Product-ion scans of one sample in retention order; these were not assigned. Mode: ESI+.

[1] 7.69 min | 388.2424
mz = { 276.117, 216.098, 212.132, 194.117, 177.108, 176.106, 159.121, 148.110, 144.097, 134.097, 128.986, 126.094, 117.065, 113.059 };
height = { 0.51, 0.37, 0.33, 0.56, 0.44, 0.90, 0.31, 1.00, 0.33, 0.51, 0.39, 0.30, 0.48, 0.31 };

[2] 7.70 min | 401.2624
mz = { 399.308, 375.225, 341.185, 320.895, 302.206, 287.156, 281.121, 276.822, 271.103, 232.036, 211.144, 163.153, 147.111, 128.058 };
height = { 1.00, 0.21, 0.19, 0.23, 0.19, 0.20, 0.19, 0.20, 0.21, 0.26, 0.20, 0.21, 0.20, 0.18 };

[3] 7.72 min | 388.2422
mz = { 388.243, 333.201, 277.129, 276.119, 216.100, 194.118, 177.109, 176.106, 167.107, 148.112, 134.093, 128.986, 121.099, 115.058 };
height = { 1.00, 0.40, 0.54, 0.88, 0.48, 0.82, 0.37, 0.77, 0.74, 0.85, 0.46, 0.55, 0.39, 0.37 };

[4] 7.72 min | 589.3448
mz = { 587.216, 501.295, 436.310, 431.182, 376.317, 362.163, 326.175, 325.175, 289.154, 287.316, 287.162, 287.032, 286.310, 115.083 };
height = { 0.27, 0.15, 0.13, 0.14, 0.13, 0.13, 0.57, 1.00, 0.14, 0.31, 0.25, 0.13, 0.45, 0.12 };

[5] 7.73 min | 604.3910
mz = { 563.074, 349.268, 326.181, 325.176, 314.043, 303.215, 303.123, 302.205, 301.174, 301.134, 240.119, 199.146, 139.072, 137.095 };
height = { 0.05, 0.05, 0.37, 1.00, 0.06, 0.11, 0.07, 0.47, 0.09, 0.06, 0.05, 0.06, 0.05, 0.06 };

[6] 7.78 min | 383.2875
mz = { 321.288, 285.159, 235.121, 203.013, 194.020, 176.105, 173.136, 167.105, 166.126, 135.111, 128.988, 121.099, 109.102, 68.056 };
height = { 0.44, 0.44, 0.48, 0.64, 0.42, 1.00, 0.52, 0.62, 0.48, 0.59, 0.57, 0.64, 0.46, 0.42 };

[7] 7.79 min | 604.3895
mz = { 447.274, 327.175, 326.178, 325.175, 306.282, 305.235, 305.170, 303.210, 302.208, 302.142, 301.176, 301.140, 207.112, 197.118 };
height = { 0.03, 0.04, 0.19, 1.00, 0.03, 0.03, 0.03, 0.06, 0.20, 0.03, 0.12, 0.08, 0.04, 0.03 };

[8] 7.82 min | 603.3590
mz = { 601.373, 505.345, 326.178, 325.176, 302.203, 301.177, 301.139, 277.204, 254.135, 250.137, 245.085, 193.109, 137.054, 131.087 };
height = { 0.06, 0.06, 0.17, 1.00, 0.08, 0.23, 0.15, 0.05, 0.05, 0.05, 0.05, 0.05, 0.05, 0.05 };

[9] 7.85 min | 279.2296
mz = { 251.127, 217.103, 214.169, 191.084, 167.950, 165.076, 163.110, 156.063, 153.070, 149.021, 141.072, 137.133, 121.100, 95.087 };
height = { 0.52, 0.41, 0.42, 0.50, 0.43, 0.41, 0.47, 0.44, 0.51, 1.00, 0.38, 0.43, 0.43, 0.41 };

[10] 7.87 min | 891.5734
mz = { 859.548, 726.473, 725.485, 724.488, 571.401, 570.384, 538.354, 482.316, 437.260, 369.231, 356.257, 323.202, 322.202, 215.139 };
height = { 0.25, 0.20, 0.44, 0.80, 0.25, 0.52, 0.20, 0.23, 0.37, 0.26, 0.26, 0.28, 1.00, 0.20 };

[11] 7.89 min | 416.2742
mz = { 331.217, 313.211, 299.124, 262.174, 241.194, 240.195, 234.151, 233.150, 208.165, 153.055, 123.116, 107.090, 95.088, 57.070 };
height = { 0.05, 0.07, 0.06, 0.07, 0.15, 1.00, 0.10, 0.24, 0.16, 0.07, 0.04, 0.04, 0.05, 0.06 };

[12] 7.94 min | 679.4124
mz = { 679.421, 587.102, 577.396, 421.250, 416.274, 376.301, 349.168, 333.300, 323.196, 211.107, 209.147, 201.129, 200.963, 175.182 };
height = { 1.00, 0.14, 0.14, 0.30, 0.21, 0.33, 0.14, 0.16, 0.16, 0.16, 0.16, 0.16, 0.17, 0.14 };

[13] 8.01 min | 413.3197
mz = { 413.323, 331.215, 313.207, 302.190, 301.179, 278.183, 262.176, 248.171, 241.196, 240.194, 233.152, 225.839, 153.053, 95.084 };
height = { 0.49, 0.12, 0.12, 0.09, 0.16, 0.10, 0.15, 0.13, 0.12, 1.00, 0.66, 0.12, 0.27, 0.13 };

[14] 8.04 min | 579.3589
mz = { 579.366, 577.376, 561.305, 363.206, 302.213, 302.179, 301.178, 219.167, 209.082, 201.126, 194.090, 159.071, 135.083, 95.088 };
height = { 0.14, 0.15, 0.13, 0.12, 0.20, 0.40, 1.00, 0.12, 0.16, 0.12, 0.12, 0.12, 0.14, 0.14 };

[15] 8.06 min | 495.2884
mz = { 495.289, 493.353, 493.284, 492.380, 479.531, 441.377, 433.254, 381.150, 375.247, 335.229, 292.150, 185.083, 168.069, 128.983 };
height = { 0.96, 0.56, 0.51, 0.34, 0.44, 0.34, 0.46, 0.51, 0.32, 0.32, 0.30, 1.00, 0.32, 0.36 };

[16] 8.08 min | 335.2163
mz = { 333.207, 325.174, 269.134, 258.073, 225.131, 224.127, 206.031, 195.090, 184.116, 137.058, 110.072, 109.989, 109.098, 104.017 };
height = { 0.12, 0.12, 0.13, 0.12, 0.17, 1.00, 0.12, 0.23, 0.12, 0.15, 0.14, 0.12, 0.11, 0.11 };

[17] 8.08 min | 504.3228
mz = { 504.327, 502.367, 502.303, 501.370, 444.309, 392.207, 332.178, 253.138, 249.113, 237.136, 236.128, 223.145, 197.079, 190.124 };
height = { 1.00, 0.58, 0.48, 0.75, 0.68, 0.48, 0.50, 0.33, 0.27, 0.28, 0.53, 0.42, 0.53, 0.33 };

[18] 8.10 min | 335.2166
mz = { 249.106, 231.095, 224.125, 215.038, 196.091, 180.069, 179.108, 168.030, 162.070, 159.081, 155.102, 147.114, 141.075, 137.056 };
height = { 0.27, 0.36, 1.00, 0.23, 0.24, 0.22, 0.23, 0.34, 0.22, 0.24, 0.21, 0.41, 0.27, 0.21 };

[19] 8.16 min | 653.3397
mz = { 635.333, 593.321, 527.302, 471.240, 415.190, 385.263, 343.194, 340.264, 335.219, 327.213, 323.185, 267.123, 191.148, 109.106 };
height = { 0.45, 0.29, 0.29, 0.32, 0.46, 0.36, 0.33, 0.35, 0.50, 0.32, 0.49, 1.00, 0.29, 0.29 };

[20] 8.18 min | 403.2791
mz = { 385.264, 359.220, 343.215, 333.113, 319.238, 203.048, 193.154, 193.077, 167.083, 156.064, 153.074, 153.057, 126.066, 123.047 };
height = { 0.48, 0.49, 0.36, 0.38, 0.41, 0.38, 0.32, 0.33, 0.40, 0.38, 0.40, 1.00, 0.46, 0.36 };

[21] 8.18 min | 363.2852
mz = { 331.248, 307.223, 299.182, 289.259, 191.176, 180.147, 179.143, 163.137, 147.117, 145.070, 133.101, 124.082, 123.079, 107.086 };
height = { 0.25, 0.41, 0.27, 0.27, 0.28, 0.32, 1.00, 0.29, 0.25, 0.27, 0.36, 0.29, 0.63, 0.42 };

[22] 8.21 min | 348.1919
mz = { 307.247, 293.215, 275.198, 269.237, 262.186, 258.234, 250.233, 247.167, 239.082, 231.129, 219.173, 139.012, 121.103, 109.067 };
height = { 0.42, 0.65, 0.41, 0.44, 0.42, 0.43, 0.53, 0.54, 0.47, 0.49, 1.00, 0.49, 0.42, 0.44 };

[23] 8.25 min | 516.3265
mz = { 516.329, 456.312, 405.217, 404.202, 344.182, 266.139, 249.133, 248.127, 220.132, 213.073, 211.060, 202.118, 181.047, 167.069 };
height = { 1.00, 0.40, 0.40, 0.38, 0.30, 0.57, 0.64, 0.75, 0.34, 0.33, 0.44, 0.59, 0.59, 0.36 };

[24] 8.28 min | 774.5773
mz = { 641.295, 602.421, 473.309, 462.305, 424.258, 422.260, 421.254, 377.214, 376.320, 335.257, 304.894, 215.175, 195.100, 177.121 };
height = { 0.14, 0.12, 0.13, 0.18, 0.12, 0.42, 1.00, 0.11, 0.36, 0.12, 0.12, 0.13, 0.13, 0.15 };

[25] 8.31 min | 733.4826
mz = { 733.484, 731.486, 731.435, 430.297, 423.223, 422.257, 421.254, 420.342, 419.283, 418.294, 417.318, 335.218, 311.221, 288.941 };
height = { 0.16, 0.17, 0.16, 0.15, 0.20, 0.45, 1.00, 0.20, 0.22, 0.25, 0.16, 0.38, 0.14, 0.14 };

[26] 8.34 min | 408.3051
mz = { 339.291, 316.167, 250.176, 240.123, 236.162, 194.117, 178.119, 176.106, 173.013, 164.102, 150.091, 148.112, 122.035, 121.100 };
height = { 0.35, 0.31, 0.94, 0.30, 0.44, 0.36, 0.45, 1.00, 0.36, 0.52, 0.47, 0.51, 0.33, 0.57 };

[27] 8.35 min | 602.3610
mz = { 602.364, 544.358, 543.368, 542.335, 541.788, 522.395, 482.311, 430.214, 409.272, 395.736, 326.204, 291.224, 274.141, 107.083 };
height = { 1.00, 0.31, 0.43, 0.26, 0.24, 0.25, 0.22, 0.29, 0.28, 0.22, 0.36, 0.26, 0.31, 0.22 };

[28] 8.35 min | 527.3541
mz = { 366.745, 318.166, 267.139, 265.090, 249.150, 227.081, 226.076, 225.074, 207.061, 198.089, 197.081, 179.069, 163.082, 119.088 };
height = { 0.14, 0.14, 0.15, 0.14, 0.14, 0.15, 0.15, 1.00, 0.48, 0.14, 0.35, 0.21, 0.25, 0.15 };

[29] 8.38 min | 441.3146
mz = { 374.270, 355.246, 346.220, 277.183, 181.049, 178.094, 177.131, 175.158, 153.055, 137.058, 135.041, 109.063, 106.070, 97.070 };
height = { 0.32, 0.30, 0.22, 0.20, 1.00, 0.25, 0.19, 0.20, 0.25, 0.35, 0.41, 0.73, 0.22, 0.20 };

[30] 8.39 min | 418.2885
mz = { 418.292, 362.224, 329.212, 325.045, 307.167, 306.160, 305.239, 279.076, 197.099, 193.079, 158.096, 139.070, 139.002, 104.106 };
height = { 1.00, 0.32, 0.46, 0.31, 0.37, 0.33, 0.31, 0.33, 0.39, 0.34, 0.32, 0.31, 0.31, 0.37 };

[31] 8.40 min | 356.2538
mz = { 338.337, 313.198, 311.031, 299.190, 248.136, 233.096, 196.105, 180.173, 151.813, 147.114, 139.074, 122.101, 109.089, 101.044 };
height = { 0.37, 0.40, 0.54, 0.46, 0.40, 0.39, 0.38, 1.00, 0.47, 0.42, 0.46, 0.54, 0.40, 0.40 };

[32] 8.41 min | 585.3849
mz = { 585.387, 583.370, 583.304, 582.387, 528.328, 516.332, 422.257, 421.261, 317.185, 274.137, 251.171, 209.131, 203.215, 151.144 };
height = { 0.56, 0.45, 0.39, 0.33, 0.40, 0.31, 1.00, 0.80, 0.48, 0.30, 0.42, 0.45, 0.30, 0.30 };

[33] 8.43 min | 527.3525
mz = { 509.560, 438.287, 394.308, 285.140, 225.075, 218.124, 212.040, 207.065, 197.079, 179.067, 163.075, 151.072, 133.068, 119.089 };
height = { 0.10, 0.11, 0.10, 0.11, 1.00, 0.11, 0.10, 0.28, 0.16, 0.26, 0.10, 0.34, 0.11, 0.14 };

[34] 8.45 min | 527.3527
mz = { 524.596, 495.373, 275.156, 264.124, 240.122, 234.956, 226.075, 225.075, 207.064, 189.051, 179.068, 164.081, 123.115, 121.070 };
height = { 0.19, 0.14, 0.14, 0.15, 0.25, 0.15, 0.23, 1.00, 0.41, 0.32, 0.84, 0.14, 0.19, 0.14 };

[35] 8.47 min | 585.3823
mz = { 528.330, 516.325, 511.249, 469.301, 422.256, 421.255, 365.206, 364.289, 336.216, 317.183, 259.062, 249.151, 177.087, 109.108 };
height = { 0.18, 0.20, 0.19, 0.14, 0.26, 1.00, 0.14, 0.15, 0.34, 0.23, 0.15, 0.15, 0.14, 0.18 };

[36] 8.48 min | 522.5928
mz = { 522.598, 520.315, 460.986, 445.305, 433.278, 411.206, 346.789, 331.929, 283.148, 253.116, 220.130, 195.102, 178.066, 78.096 };
height = { 1.00, 0.21, 0.21, 0.23, 0.20, 0.45, 0.28, 0.21, 0.20, 0.26, 0.22, 0.19, 0.22, 0.20 };

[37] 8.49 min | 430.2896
mz = { 430.293, 428.339, 418.287, 374.225, 373.328, 371.228, 334.392, 319.167, 318.167, 263.098, 244.096, 208.093, 177.092, 137.003 };
height = { 1.00, 0.08, 0.07, 0.11, 0.07, 0.13, 0.09, 0.13, 0.52, 0.07, 0.16, 0.07, 0.08, 0.08 };

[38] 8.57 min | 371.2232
mz = { 371.226, 317.179, 315.236, 309.149, 291.132, 214.035, 209.018, 181.050, 149.064, 148.122, 148.064, 131.007, 129.995, 121.103 };
height = { 1.00, 0.14, 0.12, 0.20, 0.11, 0.11, 0.15, 0.13, 0.15, 0.11, 0.14, 0.11, 0.11, 0.15 };

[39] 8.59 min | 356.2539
mz = { 301.183, 265.171, 245.225, 181.179, 181.098, 180.204, 180.173, 162.133, 158.060, 128.010, 110.098, 107.085, 97.087, 95.084 };
height = { 0.13, 0.15, 0.16, 0.23, 0.14, 0.19, 1.00, 0.15, 0.16, 0.13, 0.29, 0.14, 0.13, 0.25 };

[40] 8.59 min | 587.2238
mz = { 587.227, 545.240, 543.238, 541.200, 527.216, 512.238, 511.211, 421.254, 416.345, 347.173, 271.220, 262.168, 238.142, 129.071 };
height = { 1.00, 0.09, 0.22, 0.06, 0.06, 0.08, 0.09, 0.27, 0.07, 0.07, 0.06, 0.06, 0.07, 0.06 };

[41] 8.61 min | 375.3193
mz = { 373.272, 344.024, 319.228, 311.122, 281.167, 255.050, 227.093, 210.055, 191.100, 178.102, 169.108, 165.030, 105.070, 100.012 };
height = { 0.92, 0.92, 0.85, 0.98, 0.89, 1.00, 0.94, 0.94, 0.83, 0.83, 0.96, 0.94, 0.92, 0.87 };

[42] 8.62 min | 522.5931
mz = { 522.595, 463.337, 409.249, 407.246, 397.056, 319.147, 313.669, 264.118, 263.162, 252.117, 237.057, 208.133, 192.140, 123.117 };
height = { 1.00, 0.08, 0.09, 0.10, 0.08, 0.08, 0.12, 0.16, 0.09, 0.08, 0.08, 0.09, 0.08, 0.08 };

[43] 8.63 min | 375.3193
mz = { 363.153, 356.271, 313.209, 297.060, 263.134, 240.934, 229.075, 227.034, 218.084, 211.055, 207.081, 193.084, 147.119, 109.099 };
height = { 0.63, 0.97, 1.00, 0.71, 0.63, 0.62, 0.68, 0.60, 0.60, 0.63, 0.65, 0.68, 0.63, 0.66 };

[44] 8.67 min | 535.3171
mz = { 535.324, 425.195, 419.231, 299.152, 276.128, 271.090, 269.155, 204.137, 167.064, 153.101, 127.076, 125.990, 119.091, 104.065 };
height = { 1.00, 0.40, 0.31, 0.30, 0.33, 0.36, 0.35, 0.32, 0.31, 0.29, 0.35, 0.33, 0.37, 0.31 };

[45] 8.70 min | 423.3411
mz = { 423.342, 336.217, 317.215, 270.304, 268.226, 258.969, 181.018, 177.084, 164.920, 161.129, 150.138, 147.113, 132.992, 125.022 };
height = { 0.43, 0.25, 0.25, 0.24, 1.00, 0.24, 0.21, 0.37, 0.36, 0.21, 0.23, 0.25, 0.21, 0.24 };

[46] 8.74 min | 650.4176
mz = { 650.419, 648.432, 592.395, 591.400, 590.397, 568.412, 490.462, 456.292, 396.280, 310.305, 300.157, 249.810, 151.149, 108.083 };
height = { 0.98, 0.59, 0.54, 0.96, 1.00, 0.54, 0.47, 0.53, 0.58, 0.46, 0.61, 0.55, 0.47, 0.47 };

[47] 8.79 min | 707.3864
mz = { 707.392, 704.439, 648.437, 594.474, 498.673, 491.419, 461.309, 433.288, 346.167, 332.264, 307.140, 233.907, 191.128, 115.075 };
height = { 1.00, 0.17, 0.11, 0.11, 0.16, 0.10, 0.12, 0.10, 0.29, 0.11, 0.10, 0.10, 0.11, 0.12 };

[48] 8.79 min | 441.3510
mz = { 441.353, 385.238, 343.186, 327.143, 313.958, 297.326, 263.162, 231.133, 203.183, 179.135, 175.113, 151.141, 135.119, 107.044 };
height = { 1.00, 0.14, 0.15, 0.16, 0.15, 0.14, 0.17, 0.17, 0.17, 0.15, 0.16, 0.18, 0.21, 0.18 };

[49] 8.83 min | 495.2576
mz = { 495.257, 394.281, 381.233, 289.279, 261.184, 254.228, 220.818, 183.078, 179.066, 165.079, 158.964, 155.075, 123.075, 117.089 };
height = { 1.00, 0.11, 0.13, 0.11, 0.14, 0.11, 0.13, 0.13, 0.11, 0.13, 0.11, 0.13, 0.12, 0.12 };

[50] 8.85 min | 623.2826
mz = { 623.284, 621.412, 607.275, 606.277, 605.274, 591.255, 574.253, 573.247, 546.250, 545.253, 476.258, 422.264, 320.152, 137.100 };
height = { 1.00, 0.22, 0.23, 0.53, 0.79, 0.13, 0.13, 0.24, 0.37, 0.78, 0.13, 0.17, 0.21, 0.13 };

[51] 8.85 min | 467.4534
mz = { 467.455, 450.436, 449.447, 432.423, 377.267, 283.249, 280.300, 277.148, 242.284, 240.272, 225.210, 213.115, 165.133, 163.077 };
height = { 0.54, 0.71, 1.00, 0.57, 0.33, 0.32, 0.53, 0.34, 0.40, 0.42, 0.38, 0.36, 0.31, 0.31 };

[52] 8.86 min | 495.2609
mz = { 495.259, 493.361, 493.306, 350.347, 289.092, 285.039, 253.083, 223.160, 219.205, 172.121, 170.080, 137.098, 125.064, 116.055 };
height = { 1.00, 0.33, 0.56, 0.33, 0.35, 0.37, 0.33, 0.33, 0.32, 0.38, 0.33, 0.35, 0.37, 0.34 };

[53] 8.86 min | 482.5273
mz = { 482.526, 464.520, 363.762, 293.178, 282.318, 256.275, 245.101, 241.097, 227.201, 226.257, 179.065, 169.087, 163.143, 137.128 };
height = { 1.00, 0.25, 0.13, 0.10, 0.15, 0.10, 0.10, 0.10, 0.10, 0.14, 0.09, 0.12, 0.09, 0.10 };

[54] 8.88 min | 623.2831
mz = { 623.280, 621.409, 605.277, 546.256, 545.254, 410.465, 392.282, 337.180, 321.141, 320.141, 302.130, 298.161, 279.131, 145.105 };
height = { 0.50, 0.30, 1.00, 0.31, 0.60, 0.34, 0.31, 0.35, 0.34, 0.90, 0.40, 0.36, 0.39, 0.32 };

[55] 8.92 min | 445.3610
mz = { 445.358, 443.362, 442.381, 386.365, 330.985, 291.055, 262.114, 233.123, 221.116, 207.129, 179.067, 165.145, 137.063, 113.058 };
height = { 1.00, 0.17, 0.18, 0.16, 0.18, 0.16, 0.21, 0.17, 0.16, 0.21, 0.16, 0.16, 0.18, 0.15 };

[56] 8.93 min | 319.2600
mz = { 317.191, 273.103, 200.117, 198.136, 184.889, 180.098, 175.114, 158.113, 149.093, 117.068, 106.073, 105.068, 95.090, 93.066 };
height = { 0.41, 0.44, 0.50, 0.62, 0.59, 0.45, 0.41, 0.46, 0.44, 0.41, 1.00, 0.62, 0.42, 0.41 };

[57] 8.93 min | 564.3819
mz = { 564.383, 562.437, 561.383, 506.369, 504.366, 503.345, 483.402, 482.376, 413.998, 370.255, 296.867, 240.119, 226.956, 133.061 };
height = { 1.00, 0.20, 0.17, 0.18, 0.23, 0.15, 0.17, 0.48, 0.15, 0.16, 0.15, 0.22, 0.26, 0.15 };

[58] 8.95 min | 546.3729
mz = { 546.376, 544.359, 490.318, 489.317, 437.209, 377.194, 281.136, 225.076, 208.069, 207.066, 185.078, 183.064, 179.071, 161.060 };
height = { 0.50, 0.19, 0.17, 0.70, 0.43, 0.31, 0.39, 1.00, 0.16, 0.43, 0.21, 0.29, 0.19, 0.16 };

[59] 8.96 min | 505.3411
mz = { 505.342, 503.406, 503.323, 393.220, 380.252, 375.300, 303.153, 281.121, 279.091, 254.946, 251.067, 249.194, 193.084, 158.106 };
height = { 1.00, 0.83, 0.30, 0.37, 0.22, 0.23, 0.22, 0.24, 0.25, 0.23, 0.21, 0.26, 0.51, 0.25 };

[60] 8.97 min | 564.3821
mz = { 561.393, 561.314, 507.842, 504.367, 482.382, 392.239, 391.210, 370.263, 256.120, 239.103, 226.954, 217.109, 197.079, 179.068 };
height = { 0.63, 0.40, 0.37, 1.00, 0.42, 0.41, 0.35, 0.49, 0.41, 0.36, 0.38, 0.35, 0.59, 0.42 };

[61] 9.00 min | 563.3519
mz = { 563.359, 561.407, 560.390, 503.335, 501.399, 451.228, 448.268, 423.428, 391.208, 239.095, 226.952, 198.086, 197.081, 179.072 };
height = { 1.00, 0.41, 0.42, 0.24, 0.16, 0.30, 0.18, 0.16, 0.16, 0.15, 0.15, 0.16, 0.55, 0.33 };

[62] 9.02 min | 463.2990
mz = { 463.304, 461.385, 461.292, 407.266, 407.238, 405.300, 404.337, 353.189, 352.181, 351.179, 242.169, 157.053, 141.053, 123.047 };
height = { 1.00, 0.04, 0.04, 0.03, 0.05, 0.03, 0.03, 0.04, 0.06, 0.28, 0.03, 0.05, 0.07, 0.03 };

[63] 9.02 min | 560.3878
mz = { 560.392, 558.377, 557.427, 557.393, 504.344, 503.336, 503.243, 448.266, 447.255, 446.254, 236.126, 197.080, 179.070, 169.087 };
height = { 1.00, 0.56, 0.14, 0.15, 0.15, 0.27, 0.16, 0.61, 0.21, 0.14, 0.27, 0.55, 0.40, 0.14 };

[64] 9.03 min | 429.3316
mz = { 413.330, 412.336, 397.305, 359.254, 329.244, 328.238, 314.218, 257.235, 231.141, 188.117, 158.965, 123.116, 110.073, 95.086 };
height = { 0.53, 1.00, 0.55, 0.44, 0.61, 0.72, 0.57, 0.43, 0.63, 0.42, 0.91, 0.44, 0.74, 0.50 };

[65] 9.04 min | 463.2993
mz = { 463.301, 461.374, 405.919, 352.196, 351.181, 313.219, 297.029, 276.128, 267.126, 263.169, 179.071, 141.057, 140.048, 139.043 };
height = { 1.00, 0.15, 0.18, 0.22, 0.56, 0.16, 0.19, 0.15, 0.20, 0.20, 0.17, 0.16, 0.20, 0.15 };

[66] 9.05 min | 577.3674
mz = { 577.372, 567.301, 559.435, 467.272, 466.245, 465.248, 393.250, 312.870, 289.909, 277.134, 223.110, 219.106, 197.115, 193.080 };
height = { 1.00, 0.14, 0.14, 0.19, 0.19, 0.44, 0.14, 0.18, 0.14, 0.15, 0.14, 0.15, 0.14, 0.25 };

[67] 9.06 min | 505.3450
mz = { 505.343, 503.402, 503.337, 503.287, 486.386, 485.396, 443.336, 415.386, 393.226, 391.205, 305.162, 279.149, 264.174, 175.077 };
height = { 1.00, 0.26, 0.28, 0.10, 0.20, 0.11, 0.11, 0.16, 0.25, 0.12, 0.09, 0.09, 0.09, 0.09 };

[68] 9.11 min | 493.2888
mz = { 493.288, 491.352, 491.290, 490.404, 412.372, 288.919, 270.187, 266.101, 241.104, 236.166, 213.189, 175.103, 133.089, 121.105 };
height = { 0.71, 1.00, 0.62, 0.64, 0.62, 0.59, 0.65, 0.65, 0.66, 0.61, 0.67, 0.64, 0.60, 0.64 };

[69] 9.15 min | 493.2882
mz = { 493.283, 491.393, 491.374, 491.316, 491.242, 405.346, 298.224, 236.173, 210.177, 209.074, 161.132, 153.057, 149.062, 119.085 };
height = { 0.64, 0.94, 1.00, 0.89, 0.92, 0.54, 0.54, 0.54, 0.54, 0.54, 0.56, 0.56, 0.69, 0.69 };

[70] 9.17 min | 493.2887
mz = { 491.417, 491.280, 442.208, 405.304, 362.189, 287.246, 281.047, 249.253, 223.062, 208.084, 179.101, 163.151, 153.098, 123.117 };
height = { 1.00, 0.80, 0.72, 0.70, 0.81, 0.81, 0.77, 0.69, 0.83, 0.77, 0.86, 0.80, 0.81, 0.70 };

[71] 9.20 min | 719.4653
mz = { 719.467, 717.214, 643.407, 592.315, 560.398, 549.356, 502.167, 433.233, 405.323, 378.156, 341.160, 333.274, 247.205, 167.978 };
height = { 1.00, 0.11, 0.10, 0.10, 0.12, 0.09, 0.10, 0.14, 0.09, 0.10, 0.10, 0.09, 0.09, 0.09 };

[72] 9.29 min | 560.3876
mz = { 560.392, 558.376, 557.424, 501.372, 500.368, 498.355, 448.267, 317.190, 303.155, 254.137, 252.118, 236.125, 234.108, 190.122 };
height = { 1.00, 0.08, 0.06, 0.06, 0.28, 0.05, 0.09, 0.06, 0.07, 0.06, 0.08, 0.21, 0.08, 0.05 };

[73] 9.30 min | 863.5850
mz = { 572.385, 497.307, 496.305, 495.300, 477.320, 475.358, 474.356, 438.504, 413.299, 413.267, 393.221, 392.287, 391.280, 226.953 };
height = { 0.11, 0.09, 0.52, 1.00, 0.28, 0.28, 0.66, 0.07, 0.05, 0.07, 0.06, 0.09, 0.36, 0.06 };

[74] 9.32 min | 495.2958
mz = { 495.298, 493.324, 493.303, 492.336, 360.350, 347.255, 323.196, 295.186, 237.100, 226.956, 221.119, 195.111, 137.135, 124.089 };
height = { 1.00, 0.11, 0.09, 0.11, 0.13, 0.09, 0.10, 0.09, 0.10, 0.10, 0.10, 0.11, 0.09, 0.10 };

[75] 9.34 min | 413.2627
mz = { 411.237, 311.232, 301.142, 237.152, 231.182, 222.231, 197.076, 189.016, 135.117, 130.066, 125.091, 121.103, 111.115, 109.100 };
height = { 0.32, 0.34, 0.66, 0.35, 0.35, 0.30, 0.31, 0.46, 0.64, 0.31, 0.33, 0.38, 0.37, 1.00 };

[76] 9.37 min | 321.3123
mz = { 319.195, 273.143, 250.125, 184.895, 151.147, 139.114, 124.116, 123.120, 121.101, 111.082, 109.064, 95.085, 93.066, 78.107 };
height = { 0.50, 0.46, 0.43, 0.51, 0.51, 0.43, 0.48, 0.47, 0.80, 1.00, 0.51, 0.61, 0.53, 0.57 };

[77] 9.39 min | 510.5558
mz = { 510.560, 508.936, 508.547, 508.323, 507.334, 492.543, 460.459, 449.299, 444.833, 286.307, 282.318, 254.285, 135.119, 117.050 };
height = { 1.00, 0.06, 0.63, 0.07, 0.07, 0.10, 0.05, 0.05, 0.06, 0.06, 0.10, 0.11, 0.05, 0.05 };

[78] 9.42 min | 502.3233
mz = { 467.309, 459.174, 443.398, 417.295, 377.244, 377.193, 359.188, 328.397, 305.141, 296.017, 249.150, 231.212, 158.964, 123.078 };
height = { 0.60, 0.57, 0.60, 0.56, 0.68, 0.57, 0.68, 0.73, 0.55, 0.55, 0.59, 0.85, 1.00, 0.58 };

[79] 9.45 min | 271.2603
mz = { 253.131, 247.857, 225.136, 212.147, 185.114, 184.108, 171.104, 151.120, 135.115, 119.083, 111.111, 111.075, 107.086, 93.074 };
height = { 0.32, 0.33, 0.33, 0.54, 0.19, 0.46, 1.00, 0.27, 0.48, 0.44, 0.51, 0.56, 0.45, 0.51 };

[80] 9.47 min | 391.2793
mz = { 389.251, 389.202, 373.082, 331.184, 329.167, 312.226, 296.343, 261.216, 251.171, 230.200, 223.065, 216.213, 216.131, 149.026 };
height = { 1.00, 0.14, 0.13, 0.13, 0.13, 0.13, 0.16, 0.15, 0.18, 0.18, 0.13, 0.18, 0.18, 0.18 };

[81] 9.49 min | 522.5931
mz = { 522.593, 520.316, 465.519, 464.509, 432.390, 394.248, 352.067, 319.246, 298.312, 295.298, 295.103, 291.116, 182.010, 172.118 };
height = { 1.00, 0.10, 0.10, 0.15, 0.08, 0.09, 0.07, 0.10, 0.13, 0.07, 0.08, 0.08, 0.07, 0.08 };

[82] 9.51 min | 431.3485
mz = { 431.347, 429.372, 415.349, 414.344, 399.328, 334.169, 297.261, 230.160, 226.956, 222.908, 219.138, 158.961, 154.095, 121.100 };
height = { 0.30, 0.25, 0.43, 1.00, 0.26, 0.23, 0.42, 0.25, 0.24, 0.25, 0.24, 0.44, 0.25, 0.42 };

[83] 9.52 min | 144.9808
mz = { 133.964, 132.055, 131.964, 125.967, 121.964, 118.047, 103.954, 99.088 };
height = { 0.34, 0.30, 1.00, 0.24, 0.46, 0.31, 0.36, 0.25 };

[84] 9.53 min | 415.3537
mz = { 379.330, 343.296, 327.266, 273.248, 243.178, 221.158, 216.169, 200.148, 183.115, 157.101, 133.029, 125.071, 123.082, 109.063 };
height = { 0.84, 1.00, 0.84, 0.54, 0.54, 0.57, 0.62, 0.54, 0.76, 0.55, 0.58, 0.66, 0.59, 0.61 };

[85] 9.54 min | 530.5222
mz = { 528.446, 528.431, 515.369, 469.397, 365.200, 348.990, 329.257, 279.096, 260.088, 256.878, 231.097, 185.087, 123.117, 117.095 };
height = { 0.98, 0.87, 0.75, 0.94, 0.82, 0.82, 0.72, 0.81, 0.82, 0.72, 0.72, 0.72, 1.00, 0.73 };

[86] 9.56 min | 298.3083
mz = { 298.308, 289.160, 280.306, 266.274, 253.153, 178.988, 135.115, 134.080, 121.104, 115.083, 109.104, 107.083, 96.078, 95.085 };
height = { 1.00, 0.16, 0.18, 0.13, 0.15, 0.15, 0.13, 0.16, 0.18, 0.21, 0.19, 0.14, 0.16, 0.20 };

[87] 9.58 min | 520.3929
mz = { 518.474, 517.466, 464.507, 460.420, 419.384, 408.270, 335.206, 296.149, 278.139, 251.146, 250.142, 232.131, 191.106, 149.095 };
height = { 0.29, 0.58, 0.16, 0.14, 0.12, 0.15, 0.13, 0.22, 0.33, 0.24, 1.00, 0.22, 0.16, 0.15 };

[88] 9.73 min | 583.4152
mz = { 581.437, 581.378, 281.134, 226.952, 226.079, 225.074, 211.056, 207.064, 198.087, 197.081, 189.046, 179.105, 179.069, 161.058 };
height = { 0.07, 0.06, 0.06, 0.06, 0.23, 1.00, 0.11, 0.24, 0.05, 0.11, 0.05, 0.05, 0.13, 0.05 };

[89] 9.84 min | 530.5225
mz = { 530.527, 528.802, 474.379, 473.355, 471.352, 417.367, 400.068, 293.089, 273.260, 265.171, 206.122, 195.175, 181.117, 158.965 };
height = { 1.00, 0.17, 0.20, 0.26, 0.15, 0.18, 0.15, 0.17, 0.16, 0.29, 0.15, 0.16, 0.17, 0.29 };

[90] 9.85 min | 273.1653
mz = { 273.163, 271.195, 271.149, 271.116, 240.227, 215.128, 202.118, 198.125, 186.125, 177.137, 169.097, 147.111 };
height = { 1.00, 0.38, 0.32, 0.31, 0.42, 0.35, 0.32, 0.30, 0.62, 0.39, 0.44, 0.27 };

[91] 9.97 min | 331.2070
mz = { 331.209, 329.264, 329.188, 308.107, 304.148, 290.160, 261.148, 205.046, 199.127, 179.103, 177.031, 174.114, 105.030, 92.867 };
height = { 1.00, 0.10, 0.12, 0.14, 0.13, 0.14, 0.14, 0.14, 0.10, 0.14, 0.15, 0.09, 0.14, 0.16 };

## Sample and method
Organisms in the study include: Acropora, Porites
Acquired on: maXis
Material: coral or algae tissue disc
Setting: Flint island
Extract: 70% methanol
Transect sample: C
Method: maXis qTOF positive mode
Study: Southern Line Islands Coral Interactions metabolome
Repository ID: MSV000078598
